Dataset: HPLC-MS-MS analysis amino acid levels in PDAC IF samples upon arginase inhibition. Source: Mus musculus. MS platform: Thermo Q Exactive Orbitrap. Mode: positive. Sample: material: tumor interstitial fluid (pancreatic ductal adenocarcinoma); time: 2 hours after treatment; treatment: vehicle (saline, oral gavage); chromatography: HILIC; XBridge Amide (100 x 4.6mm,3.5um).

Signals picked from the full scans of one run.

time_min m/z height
4.00 288.2531 2.0e5
4.00 263.2002 1.6e5
4.00 380.3303 1.3e5
4.00 457.1251 1.2e5
4.00 458.3130 1.2e5
4.00 285.1098 1.0e5
4.00 414.2874 9.2e4
4.00 269.1356 7.7e4
4.00 431.3471 7.0e4
4.00 422.3471 6.8e4
4.00 441.1508 6.1e4
4.00 345.1302 5.4e4
4.00 108.0806 5.3e4
4.00 472.3107 5.2e4
4.00 245.1148 4.6e4
4.00 441.1308 4.3e4
4.00 357.1217 3.9e4
4.00 303.1202 3.6e4
4.00 181.0199 3.5e4
4.02 478.3206 8.6e5
4.02 368.4244 6.1e5
4.02 313.3210 4.2e5
4.02 246.2060 1.8e5
4.02 436.3003 1.2e5
4.02 488.3420 7.0e4
4.02 326.2540 5.9e4
4.02 320.2064 5.9e4
4.02 186.9952 5.6e4
4.02 465.2454 4.9e4
4.02 493.2396 4.6e4
4.02 342.2115 4.3e4
4.02 233.0782 4.1e4
4.02 399.2635 3.9e4
4.05 286.3101 2.9e5
4.05 299.1387 1.7e5
4.05 340.3927 1.4e5
4.05 401.2284 1.4e5
4.05 259.1517 9.0e4
4.05 91.0534 8.8e4
4.05 284.1155 8.0e4
4.05 285.1233 6.9e4
4.05 328.1962 6.3e4
4.07 288.2894 8.4e5
4.07 431.1773 8.4e5
4.07 231.0990 4.1e5
4.07 312.3619 3.1e5
4.07 237.1694 3.0e5
4.07 324.2431 2.8e5
4.07 429.2913 2.3e5
4.07 328.2326 1.9e5
4.07 474.3256 1.7e5
4.07 473.3183 1.3e5
4.07 407.2789 1.3e5
4.07 275.1252 1.2e5
4.07 451.3051 1.2e5
4.07 401.1932 1.0e5
4.07 342.3719 7.6e4
4.07 137.0708 4.4e4
4.09 193.1432 8.1e5
4.09 431.2394 7.0e5
4.09 96.8021 3.8e5
4.09 212.1643 3.7e5
4.09 299.1612 3.2e5
4.09 210.1698 2.8e5
4.09 300.2893 2.7e5
4.09 469.1957 2.4e5
4.09 495.2557 1.9e5
4.09 451.2294 1.9e5
4.09 101.0953 1.8e5
4.09 89.0590 1.7e5
4.09 314.3414 1.7e5
4.09 215.1752 1.7e5
4.09 246.1520 1.6e5
4.09 243.0990 1.3e5
4.09 387.4881 1.3e5
4.09 422.2831 1.2e5
4.09 456.4035 1.2e5
4.09 172.1331 1.0e5
4.09 346.3097 9.8e4
4.09 244.0343 9.1e4
4.09 106.2910 8.6e4
4.09 386.2748 8.2e4
4.09 228.1592 7.8e4
4.09 101.0935 7.8e4
4.09 407.2035 7.5e4
4.09 391.1879 6.9e4
4.09 305.1357 6.2e4
4.09 330.2636 5.9e4
4.09 185.0918 4.8e4
4.12 198.0523 8.6e5
4.12 424.3413 8.5e5
4.12 256.2996 7.7e5
4.12 482.3233 7.6e5
4.12 482.3597 7.1e5
4.12 448.3416 5.7e5
4.12 370.2585 5.5e5
4.12 372.3102 4.1e5
4.12 228.2683 3.7e5
4.12 398.3251 3.3e5
4.12 370.2944 3.3e5
